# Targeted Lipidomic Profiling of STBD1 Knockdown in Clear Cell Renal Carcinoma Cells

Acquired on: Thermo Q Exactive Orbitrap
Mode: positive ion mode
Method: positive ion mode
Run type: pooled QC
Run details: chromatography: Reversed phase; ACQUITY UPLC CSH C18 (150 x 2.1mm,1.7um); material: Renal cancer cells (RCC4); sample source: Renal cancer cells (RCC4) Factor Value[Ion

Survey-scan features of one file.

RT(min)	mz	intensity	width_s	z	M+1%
12.86	772.2750	1.7e5	7	1	78
12.89	822.6780	5.3e5	10	1	52
12.89	800.6985	2.2e5	7	-	-
12.89	655.6876	1.5e5	7	1	43
12.89	638.6449	6.2e4	7	-	-
12.91	717.6466	7.4e4	7	-	-
12.91	894.6925	5.5e4	19	1	51
12.91	786.6378	4.6e4	27	-	-
12.94	998.7479	4.9e5	8	1	64
12.94	732.6479	2.3e5	8	1	53
12.94	846.2575	1.5e5	6	-	-
12.94	773.6553	9.8e4	8	-	-
12.94	647.6456	8.0e4	6	-	-
12.94	662.6441	7.0e4	6	1	54
12.94	702.6376	6.2e4	6	-	-
12.94	867.6656	4.6e4	23	-	-
12.97	686.5847	7.2e5	8	1	46
12.97	976.7665	6.8e5	8	1	61
12.97	692.6670	6.6e5	6	1	54
12.97	749.7496	5.5e5	6	1	63
12.97	838.7162	5.3e5	6	1	52
12.97	735.7339	5.2e5	6	1	45
12.97	706.6823	3.1e5	8	1	52
12.97	820.7030	2.7e5	6	-	-
12.97	654.6157	1.5e5	6	1	41
12.97	652.6591	1.4e5	8	-	-
12.97	721.7180	1.2e5	6	1	66
12.97	653.6630	1.1e5	6	-	-
12.97	612.6085	1.0e5	6	-	-
12.97	811.7861	6.0e4	18	-	-
12.97	730.5694	5.6e4	5	-	-
12.97	658.6482	5.4e4	11	-	-
12.97	699.6872	4.6e4	6	-	-
12.97	1509.3219	4.6e4	8	-	-
12.97	237.2211	4.2e4	36	-	-
12.97	922.6631	3.8e4	26	-	-
13.00	1292.2186	5.7e5	6	1	87
13.00	679.5855	1.3e5	8	-	-
13.00	705.6007	1.2e5	10	1	35
13.00	872.6118	8.7e4	13	-	-
13.00	394.3529	4.4e4	41	-	-
13.00	722.5285	3.6e4	39	-	-
13.00	270.2424	3.6e4	13	-	-
13.00	275.2773	3.6e4	18	-	-
13.02	828.6483	7.9e5	10	1	51
13.02	1482.3031	4.6e5	6	1	96
13.02	1267.2065	2.9e5	5	-	-
13.02	896.7109	2.6e5	21	1	54
13.02	709.7184	2.1e5	6	1	49
13.02	723.7337	2.1e5	6	1	56
13.02	607.6228	1.6e5	6	-	-
13.02	636.6302	1.4e5	6	-	-
13.02	264.2680	1.2e5	10	-	-
13.02	660.5697	1.2e5	8	1	43
13.02	658.6107	8.4e4	6	-	-
13.02	502.3165	7.6e4	11	-	-
13.02	255.2317	6.4e4	23	-	-
13.02	428.3848	4.5e4	13	-	-
13.02	719.7406	4.2e4	16	-	-
13.02	304.2999	4.2e4	13	-	-
13.05	1456.2864	7.4e5	6	1	109
13.05	395.4055	6.2e5	94	-	-
13.05	856.7357	5.5e5	6	-	-
13.05	666.6511	5.0e5	6	1	42
13.05	902.6655	4.2e5	8	1	53
13.05	913.8181	3.2e5	6	1	45
13.05	680.6664	2.7e5	6	-	-
13.05	896.6502	1.9e5	5	-	-
13.05	614.6236	1.7e5	6	-	-
13.05	871.7688	1.4e5	6	1	52
13.05	745.7663	1.4e5	10	1	67
13.05	679.7192	1.1e5	65	1	53
13.05	208.6662	9.5e4	6	-	-
13.05	1038.6426	7.6e4	6	1	47
13.05	919.6574	7.4e4	6	-	-
13.05	865.6102	5.5e4	6	-	-
13.05	787.6049	5.3e4	14	-	-
13.05	459.2493	5.0e4	37	-	-
13.05	229.1433	4.9e4	42	-	-
13.05	265.1795	4.7e4	10	-	-
13.05	262.1799	4.2e4	13	-	-
13.05	280.2351	4.2e4	14	-	-
13.05	432.2384	4.1e4	16	-	-
13.05	298.2457	3.9e4	41	-	-
13.05	226.1799	3.8e4	41	-	-
13.05	540.5353	3.7e4	16	-	-
13.05	225.1847	3.6e4	11	-	-
13.07	892.6381	2.1e5	10	1	74
13.07	674.6445	1.3e5	6	1	57
13.07	684.6504	1.2e5	6	1	34
13.07	656.6339	9.7e4	8	-	-
13.07	313.2372	5.9e4	19	-	-
13.07	661.6132	5.8e4	8	-	-
13.07	474.2856	5.1e4	37	-	-
13.07	878.6625	5.1e4	11	-	-
13.07	773.6254	4.9e4	13	-	-
13.07	228.2320	4.3e4	21	-	-
13.07	551.5043	3.8e4	18	-	-
13.10	696.6272	2.2e5	8	1	53
13.10	824.6145	1.8e5	10	1	64
13.10	846.5947	8.6e4	10	1	55
13.10	706.6322	7.9e4	6	-	-
13.10	907.6477	7.8e4	25	1	67
13.10	921.6656	5.3e4	10	-	-
13.10	914.5835	5.3e4	10	-	-
13.18	686.5851	2.7e5	9	-	-
13.18	924.2708	1.2e5	6	-	-
13.18	840.6991	1.1e5	8	-	-
13.18	283.2631	5.9e4	11	-	-
13.18	752.5635	4.4e4	16	-	-
13.21	907.3324	5.6e5	6	-	-
13.21	817.7157	5.5e5	12	1	36
13.21	908.3307	5.3e5	6	-	-
13.21	905.2608	4.9e5	6	-	-
13.21	907.1855	4.8e5	6	-	-
13.21	891.2330	4.6e5	6	1	71
13.21	921.2729	3.1e5	6	-	-
13.21	922.2742	3.0e5	6	-	-
13.21	429.0888	2.9e5	6	-	-
13.21	920.2746	2.9e5	6	-	-
13.21	226.8107	2.7e5	6	-	-
13.21	355.0697	2.4e5	6	-	-
13.21	889.2326	2.1e5	6	-	-
13.21	226.5610	1.9e5	6	-	-
13.21	227.0606	1.9e5	6	-	-
13.21	621.7018	1.7e5	8	1	56
13.21	904.2775	1.3e5	6	-	-
13.21	903.2945	1.2e5	6	-	-
13.21	226.4397	1.2e5	6	-	-
13.21	226.9360	8.7e4	8	-	-
13.21	311.2215	8.1e4	19	-	-
13.21	685.5511	7.7e4	11	-	-
13.21	488.8714	7.3e4	9	-	-
13.21	686.4403	7.3e4	37	-	-
13.21	252.2039	6.2e4	19	-	-
13.21	277.2160	6.1e4	24	-	-
13.21	358.3676	5.6e4	24	-	-
13.21	241.2159	5.4e4	34	-	-
13.23	633.5429	1.4e5	8	-	-
13.23	454.2329	1.1e5	36	-	-
13.23	425.1977	1.0e5	37	-	-
13.23	270.2140	1.0e5	9	-	-
13.23	516.3325	8.8e4	9	-	-
13.23	226.6859	7.8e4	6	-	-
13.23	790.5598	7.6e4	24	-	-
13.23	250.1777	6.8e4	37	-	-
13.23	410.4326	6.2e4	19	-	-
13.23	488.3949	6.1e4	30	-	-
13.23	284.2946	5.6e4	33	-	-
13.23	408.3686	5.4e4	25	-	-
13.28	350.2668	4.6e4	38	-	-
13.28	594.6748	4.5e4	6	-	-
13.31	862.7115	3.8e5	8	1	60
13.31	840.7325	1.9e5	7	1	55
13.31	593.6715	6.3e4	6	-	-
13.31	409.9316	5.7e4	33	-	-
13.31	255.2319	4.8e4	38	-	-
13.31	829.7197	4.2e4	11	-	-
13.31	920.7116	4.0e4	7	-	-
13.34	688.6012	1.7e5	7	1	47
13.34	751.7647	5.5e4	7	-	-
13.36	773.6279	1.9e5	11	-	-
13.36	848.6953	1.7e5	8	1	52
13.36	768.6723	1.1e5	10	1	44
13.36	826.7137	8.9e4	7	-	-
13.39	852.6700	2.9e5	7	1	57
13.39	904.6837	1.7e5	8	1	56
13.39	894.6555	1.1e5	8	-	-
13.39	662.5857	5.2e4	7	-	-
13.39	828.6857	4.4e4	18	-	-
13.39	634.6495	4.3e4	7	-	-
13.42	921.6664	1.2e5	10	1	55
13.42	937.6398	3.8e4	21	1	49
13.45	716.6540	1.5e5	8	1	52
13.45	676.6615	1.4e5	8	1	47
13.45	932.7552	9.6e4	6	-	-
13.45	746.6646	8.7e4	6	1	51
13.45	536.5777	7.3e4	8	-	-
13.45	706.6718	5.7e4	8	1	66
13.45	818.8561	3.6e4	33	-	-
13.47	684.6281	5.2e5	6	1	47
13.47	691.7453	3.7e5	6	1	45
13.47	644.6354	1.9e5	6	1	48
13.47	662.6460	1.8e5	6	1	54
13.47	842.6657	4.7e4	10	1	65
13.50	690.6384	1.2e5	7	1	57
13.50	668.6564	1.2e5	7	-	-
13.50	807.5436	6.0e4	8	1	70
13.50	799.6432	3.7e4	13	-	-
13.53	808.7044	9.9e4	8	1	58
13.53	829.6895	8.5e4	8	-	-
13.53	958.7715	5.7e4	8	1	56
13.56	618.6198	5.5e5	7	1	47
13.56	848.6968	5.4e5	8	1	58
13.56	636.6305	5.2e5	7	1	47
13.56	826.7152	2.1e5	8	1	55
13.56	674.5864	7.4e4	7	-	-
13.58	688.6232	1.3e5	7	1	46
13.58	1002.7842	1.0e5	9	1	57
13.58	1024.7655	8.4e4	9	1	71
